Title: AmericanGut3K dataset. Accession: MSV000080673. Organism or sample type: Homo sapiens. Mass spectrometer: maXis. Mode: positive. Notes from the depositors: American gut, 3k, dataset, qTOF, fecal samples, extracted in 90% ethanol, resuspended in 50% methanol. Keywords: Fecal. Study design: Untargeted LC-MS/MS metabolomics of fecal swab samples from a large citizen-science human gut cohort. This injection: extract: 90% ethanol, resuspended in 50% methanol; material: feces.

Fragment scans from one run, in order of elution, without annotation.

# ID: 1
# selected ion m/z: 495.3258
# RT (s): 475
m/z,Intensity
87.044,3
89.060,16
131.069,3
133.085,23
146.093,3
175.096,4
177.113,11
221.137,4
265.159,3
267.268,3
311.294,100
312.298,21
362.226,3
495.324,68

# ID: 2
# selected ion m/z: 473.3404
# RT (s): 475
m/z,Intensity
85.100,4
87.042,6
89.059,26
107.070,2
109.100,4
133.084,24
143.103,3
155.097,5
171.139,3
177.109,9
219.119,3
227.202,5
265.166,2
267.268,4
283.267,5
311.206,2
311.294,100
312.300,27
471.311,3
471.368,2

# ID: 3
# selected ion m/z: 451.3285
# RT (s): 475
m/z,Intensity
85.104,4
87.041,7
89.060,38
90.063,4
95.083,12
98.983,14
99.114,4
127.110,5
131.071,4
133.087,60
141.130,4
163.113,4
171.138,26
173.898,4
177.112,12
183.186,6
209.116,6
227.200,19
228.205,4
243.148,5
267.268,12
268.276,5
282.149,5
283.173,5
307.172,4
311.294,100
312.295,19
313.305,4

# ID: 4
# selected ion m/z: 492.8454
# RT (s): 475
m/z,Intensity
80.055,2
89.059,17
124.079,2
133.086,12
155.100,4
171.139,3
177.112,6
199.133,2
221.139,4
227.199,3
265.166,2
267.270,2
297.277,4
311.294,100
312.297,17
313.298,3
491.311,2

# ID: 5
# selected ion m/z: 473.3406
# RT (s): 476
m/z,Intensity
89.059,28
95.087,2
131.068,3
133.084,31
171.136,2
177.111,15
199.125,4
221.138,4
227.197,5
267.267,6
283.265,3
311.293,100
312.299,26
471.326,3

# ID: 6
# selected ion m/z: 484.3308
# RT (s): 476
m/z,Intensity
89.060,7
97.100,2
109.100,2
111.117,4
133.085,6
137.132,5
166.087,4
188.104,6
211.170,2
232.123,2
267.265,14
311.294,100
312.299,24
313.290,5
419.229,2
421.238,3
458.242,3
481.275,3
481.345,4

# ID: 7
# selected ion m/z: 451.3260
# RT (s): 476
m/z,Intensity
81.070,3
87.042,5
88.077,2
89.060,23
111.117,3
114.065,2
117.091,2
133.085,17
171.133,4
177.113,15
178.119,3
179.086,2
183.175,3
184.177,2
199.162,3
199.991,3
221.138,6
227.203,2
265.163,3
267.269,4
298.214,2
310.299,3
311.294,100
312.293,18
313.305,2
318.192,5
355.316,4
371.233,2

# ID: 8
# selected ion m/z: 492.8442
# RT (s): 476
m/z,Intensity
87.047,2
89.059,13
90.063,3
95.084,3
133.086,17
135.116,2
171.135,4
177.086,2
177.114,9
215.127,3
221.127,3
267.269,6
311.202,2
311.294,100
312.299,15
362.224,2

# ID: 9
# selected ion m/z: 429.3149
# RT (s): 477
m/z,Intensity
83.084,5
89.060,32
90.062,6
95.057,8
109.098,7
114.133,5
117.089,7
124.077,6
124.121,6
133.084,23
177.114,11
178.112,10
199.120,5
221.135,6
222.135,6
237.775,6
239.147,5
254.271,6
267.235,5
267.270,10
296.188,7
311.144,7
311.256,7
311.292,100
312.304,12
320.299,7
427.253,5
427.305,8

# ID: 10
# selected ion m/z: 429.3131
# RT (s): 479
m/z,Intensity
81.071,7
83.086,7
89.061,23
95.084,4
97.100,5
100.037,5
123.116,5
125.130,3
127.108,5
131.071,5
133.082,10
134.089,4
171.134,6
174.933,3
175.107,3
177.109,14
178.835,4
193.196,3
221.150,5
227.196,6
228.182,3
239.153,3
269.171,4
311.293,100
312.298,24
313.313,4
354.218,4
371.224,4

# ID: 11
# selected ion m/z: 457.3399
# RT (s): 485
m/z,Intensity
81.068,9
117.089,7
129.055,10
139.113,14
163.947,6
173.019,11
193.120,8
219.026,10
219.973,18
227.197,7
230.255,16
277.287,6
309.257,13
311.296,100
312.298,28
313.297,6
335.303,8
394.194,7
435.185,6
442.153,8
454.331,11
454.400,6
455.335,13
455.501,8

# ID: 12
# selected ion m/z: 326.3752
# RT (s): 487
m/z,Intensity
101.057,7
147.114,5
186.227,10
257.256,5
267.268,12
284.288,4
310.942,7
326.378,100

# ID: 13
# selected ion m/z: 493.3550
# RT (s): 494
m/z,Intensity
81.064,7
85.096,8
99.079,6
131.082,8
137.138,11
150.136,6
153.165,8
155.011,8
186.145,10
217.205,11
229.042,10
237.018,7
270.964,5
297.276,6
310.292,7
311.290,7
312.281,7
373.311,9
379.196,6
392.720,10
433.331,31
434.339,5
435.357,6
474.456,9
490.343,9
491.374,14
493.353,100

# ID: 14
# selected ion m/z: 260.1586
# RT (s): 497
m/z,Intensity
175.066,82
176.065,49
188.074,59
204.892,100
231.031,54

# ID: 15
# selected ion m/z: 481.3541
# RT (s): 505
m/z,Intensity
87.040,6
95.085,9
121.105,7
187.110,6
240.230,6
282.285,8
307.262,9
339.189,7
391.744,5
461.366,6
470.285,9
479.331,7
479.444,7
479.528,6
481.351,100

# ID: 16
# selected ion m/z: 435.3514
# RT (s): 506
m/z,Intensity
80.973,12
85.101,8
98.984,100
116.993,14
134.083,7
155.009,9
162.971,8
164.962,5
178.999,7
180.001,8
180.974,5
182.998,7
194.991,8
196.968,7
210.990,7
213.001,5
217.000,6
227.202,6
230.001,8
232.018,8
267.165,6
281.110,7
301.096,7
357.342,7
375.353,4
381.170,7
397.333,6
433.305,9

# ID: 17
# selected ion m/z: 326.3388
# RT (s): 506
m/z,Intensity
98.984,12
99.113,8
109.099,8
111.119,14
125.130,10
143.106,10
147.039,14
173.093,8
199.111,9
269.192,8
284.292,100
285.300,17
294.287,6
324.338,8
326.339,40

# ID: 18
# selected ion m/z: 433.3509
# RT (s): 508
m/z,Intensity
80.885,10
98.984,100
99.114,6
119.083,9
138.069,11
151.056,8
159.071,10
167.067,8
180.981,9
185.149,7
191.103,7
192.111,7
194.995,11
197.014,17
198.013,6
199.008,9
210.991,6
214.976,7
217.131,8
222.116,8
229.997,7
247.009,12
267.090,16
267.162,7
322.998,8
329.279,6
404.947,10
431.352,19

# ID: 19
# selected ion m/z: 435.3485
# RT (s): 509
m/z,Intensity
85.106,7
98.983,100
100.868,3
116.993,4
119.019,5
127.148,4
179.000,7
180.001,4
184.003,7
192.110,6
194.995,8
197.009,4
199.170,7
211.264,3
213.008,29
214.988,10
216.003,4
219.002,5
229.994,5
230.275,8
247.006,5
251.073,4
267.161,5
293.280,4
323.027,4
346.021,5
346.923,4
433.303,9

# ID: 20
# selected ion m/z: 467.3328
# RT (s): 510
m/z,Intensity
106.072,2
121.095,1
133.085,2
133.100,3
156.097,2
163.150,2
165.166,2
191.178,3
195.080,2
201.169,2
226.811,2
227.197,2
229.207,1
271.154,2
286.012,2
297.040,3
311.151,3
346.348,1
350.345,1
357.066,2
421.722,2
422.365,1
447.390,2
448.416,3
465.349,3
465.401,2
465.806,2
467.334,100

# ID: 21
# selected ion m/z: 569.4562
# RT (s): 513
m/z,Intensity
81.031,31
81.070,27
83.082,27
99.079,29
115.075,27
115.111,43
124.119,28
163.144,31
173.155,100
185.131,73
214.155,72
224.237,27
227.201,43
233.178,47
259.165,42
262.249,27
268.135,34
269.020,33
269.726,36
282.281,56
296.686,28
297.204,29
445.259,33
511.393,58
555.486,30
566.400,38
566.569,57
567.425,39

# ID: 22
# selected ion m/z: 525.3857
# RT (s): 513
m/z,Intensity
84.087,47
89.061,54
103.076,46
117.089,41
123.115,100
124.083,31
135.115,86
199.172,37
219.218,40
253.292,24
283.282,44
289.292,71
317.208,44
334.201,36
345.291,33
345.353,43
346.360,23
406.386,29
436.235,29
459.282,26
478.007,29
486.774,43
511.425,43
522.342,31
522.394,97
522.593,29
523.399,33
523.496,31

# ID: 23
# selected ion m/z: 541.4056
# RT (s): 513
m/z,Intensity
87.040,13
89.060,6
115.077,9
121.102,8
199.135,6
219.176,6
261.162,6
272.700,7
273.147,7
280.261,5
282.297,5
283.273,16
284.281,8
285.036,8
328.271,7
331.264,6
367.286,7
401.377,6
419.383,7
449.374,5
469.307,6
503.507,6
527.210,7
538.343,6
538.534,24
539.354,9
539.434,8
541.411,100

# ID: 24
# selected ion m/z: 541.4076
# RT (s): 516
m/z,Intensity
115.075,3
138.098,3
146.085,4
195.084,3
205.164,4
221.074,3
221.229,3
227.207,3
229.218,3
240.885,4
255.156,3
257.137,4
262.255,3
265.273,6
276.133,3
282.283,7
283.274,5
285.181,3
300.297,6
301.290,2
307.267,3
337.214,3
341.171,3
419.217,3
538.533,11
539.381,5
539.534,3
541.406,100

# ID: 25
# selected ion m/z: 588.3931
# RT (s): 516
m/z,Intensity
89.056,7
107.070,4
133.085,5
142.090,5
149.135,4
165.167,6
171.138,7
183.175,6
226.981,4
227.149,4
227.198,100
228.205,18
255.231,9
283.260,6
301.170,5
311.298,10
345.350,6
408.406,4
465.383,5
531.441,4
558.022,13
585.434,8
585.912,5
586.051,11
586.372,4
586.410,10
586.438,8
588.387,71

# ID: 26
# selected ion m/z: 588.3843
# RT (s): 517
m/z,Intensity
87.043,10
89.063,9
102.098,5
117.093,12
133.084,5
135.115,8
151.145,8
152.885,5
175.134,15
177.133,5
199.101,6
199.165,7
220.217,5
227.198,100
228.205,29
229.205,5
255.228,10
286.801,5
309.169,5
345.357,8
363.358,5
526.422,7
558.018,9
559.014,5
585.903,13
586.046,15
586.409,20
588.384,73

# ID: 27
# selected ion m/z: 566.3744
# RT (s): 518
m/z,Intensity
81.070,5
89.057,7
119.085,4
159.076,4
177.115,6
184.073,5
189.149,5
199.131,6
216.180,5
227.077,5
227.200,100
228.203,10
254.282,4
281.300,5
282.275,17
283.274,12
289.247,5
299.295,5
301.208,6
310.310,35
325.298,6
327.339,5
378.208,4
442.502,5
563.316,5
563.372,6
564.447,5
566.372,71

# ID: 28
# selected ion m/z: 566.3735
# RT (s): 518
m/z,Intensity
88.906,5
115.115,5
123.080,5
133.083,9
157.117,10
189.119,7
199.159,5
200.173,6
222.143,5
227.200,71
228.205,12
233.152,5
255.230,12
282.282,17
309.251,5
309.333,8
310.313,15
311.308,7
312.312,7
333.194,5
395.663,5
494.359,5
563.367,7
563.688,6
563.880,6
563.901,7
564.486,8
566.373,100

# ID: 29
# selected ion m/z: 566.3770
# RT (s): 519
m/z,Intensity
79.054,4
89.060,9
109.097,4
134.086,4
142.080,5
171.140,5
173.152,5
175.134,4
179.142,4
199.168,7
227.200,94
228.204,10
255.231,12
271.225,5
280.264,5
281.298,9
282.273,21
283.257,10
300.292,4
310.311,21
311.307,9
312.337,4
323.712,6
327.335,5
507.287,5
530.516,4
563.380,7
566.373,100

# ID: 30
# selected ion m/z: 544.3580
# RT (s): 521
m/z,Intensity
81.033,5
87.047,7
98.106,5
109.102,5
115.075,9
117.089,3
159.101,5
185.148,4
190.105,5
199.162,11
221.137,4
226.243,4
227.200,100
233.177,4
234.191,5
238.088,5
255.229,5
256.246,5
260.146,4
283.259,4
300.281,6
301.201,4
353.361,5
362.213,4
365.339,4
541.539,9
542.424,7
544.361,72

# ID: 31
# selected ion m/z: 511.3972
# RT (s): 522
m/z,Intensity
84.054,4
88.062,3
89.056,3
118.091,4
121.102,3
141.125,3
147.118,3
162.135,3
171.136,3
209.153,2
227.196,8
228.201,3
242.238,4
256.268,6
259.258,3
273.243,3
283.260,3
299.263,3
311.169,3
391.360,3
400.249,4
429.251,4
493.499,3
508.493,3
508.554,22
509.326,3
509.546,18
511.401,100

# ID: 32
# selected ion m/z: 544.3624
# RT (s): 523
m/z,Intensity
79.055,6
89.061,10
105.074,11
111.116,7
117.087,6
121.101,10
133.083,9
139.075,9
155.146,7
183.182,8
199.168,9
221.144,8
223.063,8
227.200,19
243.189,6
261.262,6
283.270,8
301.187,6
312.296,7
337.233,18
419.378,9
448.227,7
477.427,8
528.100,10
541.368,11
542.341,8
542.512,7
544.361,100

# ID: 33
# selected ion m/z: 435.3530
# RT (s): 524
m/z,Intensity
98.984,100
99.117,3
100.986,2
116.993,14
117.090,3
168.079,3
181.993,3
184.001,3
194.996,7
197.014,2
214.985,6
229.001,9
230.978,3
233.107,2
252.070,3
267.174,6
281.110,3
283.078,2
291.303,4
372.265,3
405.315,2
433.295,15
433.338,6

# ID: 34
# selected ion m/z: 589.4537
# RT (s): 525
m/z,Intensity
101.098,5
115.111,14
117.090,22
171.138,42
173.154,15
174.142,5
175.134,26
176.140,7
199.169,95
200.169,7
227.199,99
228.206,21
232.194,7
232.945,5
233.172,6
247.255,5
255.230,100
256.237,10
288.932,5
291.217,8
310.316,7
331.238,5
333.944,6
558.014,7
559.017,6
586.036,15
586.439,16
587.434,13

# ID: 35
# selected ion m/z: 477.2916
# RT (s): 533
m/z,Intensity
98.984,100
100.986,2
113.124,2
116.994,12
267.170,14
268.181,3
283.264,4
365.168,4
421.227,4
435.362,19
436.368,4

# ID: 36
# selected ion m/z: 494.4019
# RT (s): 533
m/z,Intensity
87.047,3
98.984,100
133.085,4
135.119,5
151.119,7
155.010,4
173.022,3
200.008,6
231.212,8
239.152,5
244.094,4
248.820,4
253.038,5
267.171,15
269.229,7
283.182,3
283.237,4
284.749,3
336.310,4
367.811,3
377.244,3
429.260,6
433.338,4
435.361,7
436.363,10
453.331,4
492.429,6

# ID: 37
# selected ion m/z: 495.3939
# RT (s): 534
m/z,Intensity
87.041,7
96.086,6
97.101,7
98.984,100
109.103,7
116.989,10
147.114,6
177.110,4
187.033,6
219.018,6
227.200,6
239.122,9
241.101,6
255.225,5
267.177,16
273.241,4
326.218,7
346.197,8
359.376,5
405.401,6
432.374,6
435.361,21
436.363,15
457.331,9
458.310,4
460.277,9
493.209,9
493.368,5

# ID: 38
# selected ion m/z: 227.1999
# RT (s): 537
m/z,Intensity
198.063,8
227.200,100

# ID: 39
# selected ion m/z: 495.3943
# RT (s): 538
m/z,Intensity
95.901,8
98.960,11
98.983,100
111.042,10
116.990,10
137.133,7
149.093,5
186.126,7
232.902,6
255.238,9
267.168,23
268.181,10
269.182,7
301.301,7
307.183,6
367.172,9
377.368,5
435.356,34
436.363,14
437.363,6
457.326,5
493.055,7
493.218,12
495.395,9

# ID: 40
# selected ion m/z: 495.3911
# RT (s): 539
m/z,Intensity
95.088,8
98.983,100
99.086,11
116.998,9
127.149,7
155.101,8
157.126,8
158.174,9
169.092,9
255.235,4
267.170,33
339.326,5
382.334,6
386.764,8
435.357,35
436.343,5
457.346,7
465.366,6
493.379,6

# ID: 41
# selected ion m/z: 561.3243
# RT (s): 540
m/z,Intensity
78.037,4
87.043,3
117.091,10
124.088,8
181.906,3
199.170,3
213.181,3
233.154,3
278.263,4
281.292,10
282.211,4
282.279,100
283.276,6
284.289,3
299.310,3
309.323,17
310.193,3
310.309,89
311.322,10
327.124,3
327.339,13
360.242,3
417.236,3
458.142,4
558.542,3
559.374,28
559.467,8
561.325,22

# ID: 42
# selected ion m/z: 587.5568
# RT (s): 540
m/z,Intensity
95.083,12
109.102,8
117.090,21
135.124,12
145.087,10
152.079,8
159.114,10
200.089,11
201.156,8
225.167,11
243.944,22
244.037,8
249.182,8
255.246,12
267.941,9
283.261,8
331.955,8
332.142,9
475.999,12
531.549,10
558.014,25
584.404,10
584.469,8
585.063,8
585.472,20
585.568,13
586.046,45
587.551,100

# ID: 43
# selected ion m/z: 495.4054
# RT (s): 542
m/z,Intensity
98.985,100
99.080,9
117.090,7
133.086,4
163.096,4
173.128,6
173.154,7
195.140,5
241.196,5
242.202,6
247.241,5
250.250,6
264.265,4
267.174,11
283.174,4
296.299,8
432.424,5
435.359,20
453.331,5
457.335,6
457.366,5
465.386,8
492.462,6
493.217,10
493.375,11
493.435,4
493.550,14
495.410,7

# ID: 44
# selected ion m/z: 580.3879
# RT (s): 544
m/z,Intensity
79.051,7
89.058,6
115.079,7
117.089,12
124.934,6
137.095,6
137.138,6
175.137,7
179.175,6
186.130,6
200.122,7
215.163,9
227.198,13
228.199,11
255.229,35
282.277,16
286.192,6
295.184,9
309.328,7
316.988,8
324.293,10
342.220,6
553.442,6
577.446,6
577.906,10
578.346,8
578.418,14
580.388,100

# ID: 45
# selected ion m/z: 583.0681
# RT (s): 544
m/z,Intensity
87.047,11
89.063,9
115.115,8
117.062,9
117.091,11
137.130,8
186.127,7
191.180,7
212.916,9
227.202,13
233.172,15
255.226,20
256.246,10
274.933,8
281.263,10
282.278,12
283.288,18
291.206,8
310.309,12
324.294,9
380.257,14
380.760,9
401.430,8
558.003,20
579.480,10
580.385,100
580.895,51
581.393,24

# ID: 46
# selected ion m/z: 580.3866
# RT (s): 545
m/z,Intensity
87.045,14
89.059,8
101.061,6
117.089,9
123.116,4
125.994,4
133.085,8
175.127,10
226.980,6
227.199,30
244.160,5
255.231,32
256.242,4
273.187,7
279.189,5
280.341,5
282.288,11
283.268,5
310.318,7
311.293,12
311.320,5
316.692,5
323.303,6
324.293,6
519.427,5
563.541,5
578.415,7
580.389,100

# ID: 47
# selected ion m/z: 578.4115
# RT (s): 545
m/z,Intensity
117.091,100
175.132,40
186.123,59
198.910,24
201.173,14
215.143,16
228.897,14
233.174,45
240.833,19
244.167,46
255.146,16
255.233,43
260.185,16
273.229,14
281.295,14
283.257,25
296.262,13
302.225,23
318.226,19
371.228,13
387.269,15
429.282,17
506.339,21
542.384,13
563.563,13
575.376,19
575.414,25
578.406,16

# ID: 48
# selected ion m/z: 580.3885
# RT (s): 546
m/z,Intensity
82.037,6
115.075,6
117.090,6
138.053,8
175.131,7
176.134,6
186.122,7
204.152,6
227.202,20
228.812,5
255.230,19
273.164,6
282.284,10
282.776,5
299.293,7
309.328,7
310.302,13
312.291,6
324.290,10
327.338,8
389.253,5
437.801,6
535.519,7
577.347,6
577.427,9
577.512,10
578.410,11
580.388,100

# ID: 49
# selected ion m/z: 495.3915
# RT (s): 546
m/z,Intensity
83.079,7
87.043,12
89.056,7
98.984,100
100.077,4
114.131,3
152.999,6
167.061,4
169.073,4
169.093,4
171.144,4
211.149,4
255.226,3
267.163,17
309.009,3
403.799,4
435.353,13
436.369,5
453.351,9
457.328,6
480.395,4
493.228,3
493.547,4

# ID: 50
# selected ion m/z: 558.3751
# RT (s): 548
m/z,Intensity
87.037,15
90.052,20
95.088,20
97.098,13
105.067,12
124.086,100
125.079,12
133.085,25
149.125,15
164.104,16
177.104,31
203.129,43
207.176,20
215.111,22
248.969,33
255.232,25
256.245,15
267.171,15
268.080,15
311.278,21
375.376,15
525.346,23
555.418,29
555.461,15
555.889,17
556.369,23
556.540,13
558.378,80

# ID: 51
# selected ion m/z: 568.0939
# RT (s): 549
m/z,Intensity
117.091,6
175.133,6
281.297,14
282.238,3
282.279,100
283.281,22
299.303,17
300.309,6
309.327,15
310.311,77
311.312,18
312.324,3
327.341,11
328.343,2
565.347,2
565.567,76
566.571,36
